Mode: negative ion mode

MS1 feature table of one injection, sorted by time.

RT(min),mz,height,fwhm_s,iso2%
0.95,754.029,4.3e1,3,-
0.95,129.022,3.2e1,3,-
0.95,471.139,3.1e1,3,-
0.95,128.035,3.0e1,6,-
0.95,351.063,2.7e1,4,-
0.96,798.039,5.6e1,3,-
0.96,477.037,5.4e1,8,-
0.96,789.013,5.1e1,3,-
0.96,1141.160,4.1e1,2,-
0.96,1433.150,3.6e1,3,-
0.96,620.025,6.4e1,2,-
0.96,323.037,6.3e1,3,-
0.96,896.020,4.3e1,2,-
0.96,458.021,2.6e1,5,-
0.97,318.747,6.1e1,3,-
0.98,577.980,6.2e1,6,-
0.98,195.910,3.3e1,2,-
0.98,628.936,2.0e1,5,-
0.99,360.720,5.3e1,6,-
1.00,368.824,5.9e1,5,-
1.00,738.931,4.9e1,6,-
1.00,323.030,3.8e1,3,-
1.00,542.705,2.7e1,4,-
1.00,379.081,1.7e1,4,-
1.01,197.916,5.4e1,4,-
1.01,748.890,5.0e1,6,-
1.01,700.968,4.6e1,6,-
1.01,446.892,2.7e1,4,-
1.01,224.808,2.3e1,3,-
1.01,112.991,1.7e1,5,-
1.01,461.837,2.2e1,5,-
1.01,618.960,1.8e1,5,-
1.01,272.995,1.7e1,4,-
1.02,504.753,3.8e1,7,-
1.02,247.852,3.3e1,6,-
1.02,422.740,2.3e1,6,-
1.02,322.871,2.1e1,6,-
1.03,234.886,2.5e1,5,-
1.03,597.756,1.6e1,7,-
1.03,116.932,1.6e1,4,-
1.04,286.809,4.3e1,9,-
1.05,143.001,6.6e1,20,-
1.06,612.959,3.3e1,2,-
1.06,567.054,3.2e1,4,-
1.06,324.905,2.2e1,3,-
1.06,268.939,1.9e1,4,-
1.07,399.940,2.4e1,4,-
1.08,173.015,3.1e1,6,-
1.08,162.901,1.0e1,7,-
1.08,640.979,7.1e0,5,-
1.09,145.064,1.0e1,7,-
1.10,101.028,9.1e0,5,-
1.11,360.962,1.9e1,3,-
1.11,230.862,1.5e1,4,-
1.11,568.031,1.5e1,5,-
1.12,601.129,3.7e1,10,-
1.12,323.025,2.5e1,6,-
1.12,145.015,1.5e1,6,-
1.12,129.020,1.9e1,6,-
1.12,224.875,8.7e0,4,-
1.13,620.032,2.1e1,5,-
1.13,273.001,8.1e0,4,-
1.14,503.168,4.6e1,9,-
1.14,183.014,1.1e1,6,-
1.16,173.014,2.7e1,4,-
1.16,152.902,2.1e1,10,-
1.17,189.003,1.5e1,6,-
1.18,781.236,1.3e1,5,-
1.18,308.077,3.0e1,4,-
1.18,176.030,3.0e1,5,-
1.18,210.095,2.3e1,5,-
1.18,346.041,2.1e1,5,-
1.18,111.009,1.1e1,5,-
1.19,705.056,3.0e1,4,-
1.19,116.931,1.9e1,11,-
1.19,177.037,1.9e1,5,-
1.20,272.093,7.2e1,8,-
1.20,137.012,4.2e1,19,-
1.20,404.977,2.4e1,4,-
1.20,288.068,2.3e1,5,-
1.20,113.030,8.1e0,5,-
1.21,401.958,5.9e1,4,-
1.21,325.903,4.3e1,4,-
1.21,457.965,3.6e1,8,-
1.21,742.043,1.7e1,6,-
1.21,209.899,7.1e0,4,-
1.22,307.088,3.7e1,4,-
1.22,574.008,3.5e1,4,-
1.22,707.939,2.9e1,5,-
1.22,566.058,2.6e1,7,-
1.22,112.989,2.5e1,12,-
1.22,173.009,2.4e1,5,-
1.22,439.899,1.1e1,5,-
1.23,573.022,3.8e1,2,-
1.23,643.182,3.7e1,7,-
1.23,586.983,3.6e1,5,-
1.23,417.953,2.7e1,5,-
1.23,622.917,1.5e1,3,-
1.23,853.963,1.3e1,3,-
1.23,245.041,8.1e0,7,-
1.23,703.064,7.3e1,6,-
1.23,890.954,4.3e1,6,-
1.23,128.037,2.0e1,8,-
1.23,168.892,8.1e0,3,-
1.24,602.979,3.6e1,8,-
1.24,604.064,1.2e1,8,-
1.25,428.953,3.0e1,5,-
1.25,341.117,2.8e1,4,-
1.27,152.898,2.1e1,6,-
1.27,584.985,1.6e1,4,-
1.28,458.977,4.2e1,4,-
1.29,546.861,2.7e1,7,-
1.29,781.062,5.6e1,2,-
1.29,954.920,1.4e1,4,-
1.29,893.941,1.2e1,4,-
1.30,346.056,6.0e1,2,-
1.30,643.171,3.3e1,4,-
1.30,163.062,2.5e1,4,-
1.30,823.014,1.6e1,4,-
1.30,584.952,9.1e0,5,-
1.30,817.976,8.1e0,4,-
1.31,704.066,3.3e1,4,-
1.31,101.027,1.1e1,5,-
1.32,705.055,3.6e1,4,-
1.32,1002.218,2.3e1,4,-
1.32,358.883,2.0e1,6,-
1.32,666.078,2.0e1,4,-
1.32,620.027,1.8e1,4,-
1.33,410.941,2.9e1,4,-
1.33,354.069,1.2e1,4,-
1.34,195.036,3.0e1,10,-
1.34,459.991,1.1e1,4,-
1.34,247.850,3.4e1,7,-
1.34,390.016,1.0e1,5,-
1.35,508.909,4.9e1,12,-
1.35,338.074,4.1e1,6,-
1.35,891.174,2.8e1,2,-
1.35,531.907,2.4e1,6,-
1.35,892.927,2.2e1,7,-
1.35,226.883,2.1e1,8,-
1.35,183.019,1.8e1,4,-
1.35,186.865,9.1e0,4,-
1.36,358.872,5.1e1,8,-
1.36,1114.064,4.2e1,5,-
1.36,546.869,2.2e1,6,-
1.36,477.977,2.2e1,7,-
1.36,749.048,2.1e1,4,-
1.37,428.954,4.9e1,7,-
1.37,360.561,3.0e1,4,-
1.37,152.901,2.9e1,8,-
1.38,771.981,7.3e1,6,-
1.38,1131.017,7.2e1,3,-
1.38,1155.003,2.7e1,4,-
1.38,160.009,1.4e1,3,-
1.38,892.170,1.3e1,3,-
1.38,250.840,1.2e1,6,-
1.38,1166.978,1.1e1,5,-
1.39,742.031,5.5e1,7,-
1.39,137.010,4.7e1,21,-
1.39,740.051,4.6e1,8,-
1.39,1114.046,4.1e1,5,-
1.39,540.915,2.8e1,3,-
1.39,767.974,2.5e1,6,-
1.39,1079.062,2.4e1,3,-
1.39,820.162,2.2e1,10,-
1.39,400.010,2.2e1,7,-
1.40,1100.067,4.5e1,10,-
1.40,1133.015,4.6e1,5,-
1.40,439.987,4.2e1,4,-
1.40,692.031,2.1e1,3,-
1.40,1819.135,1.2e1,3,-
1.41,891.166,3.6e1,7,-
1.41,1079.049,3.4e1,7,-
1.41,290.985,3.2e1,4,-
1.41,774.975,2.5e1,6,-
1.41,869.936,2.4e1,9,-
1.41,767.992,1.8e1,5,-
1.41,1135.049,1.7e1,5,-
1.41,511.909,1.0e1,4,-
1.42,740.035,4.2e1,7,-
1.42,195.977,2.7e1,7,-
1.42,1153.030,2.7e1,3,-
1.42,1383.158,2.0e1,5,-
1.42,1425.157,2.0e1,4,-
1.42,1437.106,1.8e1,4,-
1.43,360.534,2.8e1,6,-
1.43,278.078,1.9e1,5,-
1.43,1175.026,1.5e1,8,-
1.43,1407.112,1.4e1,4,-
1.43,1213.037,9.1e0,6,-
1.44,404.037,3.1e1,4,-
1.44,230.956,1.4e1,9,-
1.45,1056.134,4.1e1,10,-
1.45,817.978,2.8e1,9,-
1.45,714.041,2.0e1,7,-
1.45,1101.079,1.9e1,6,-
1.45,855.969,1.7e1,3,-
1.45,722.026,1.7e1,5,-
1.45,1123.091,1.4e1,4,-
1.45,1077.063,6.3e1,7,-
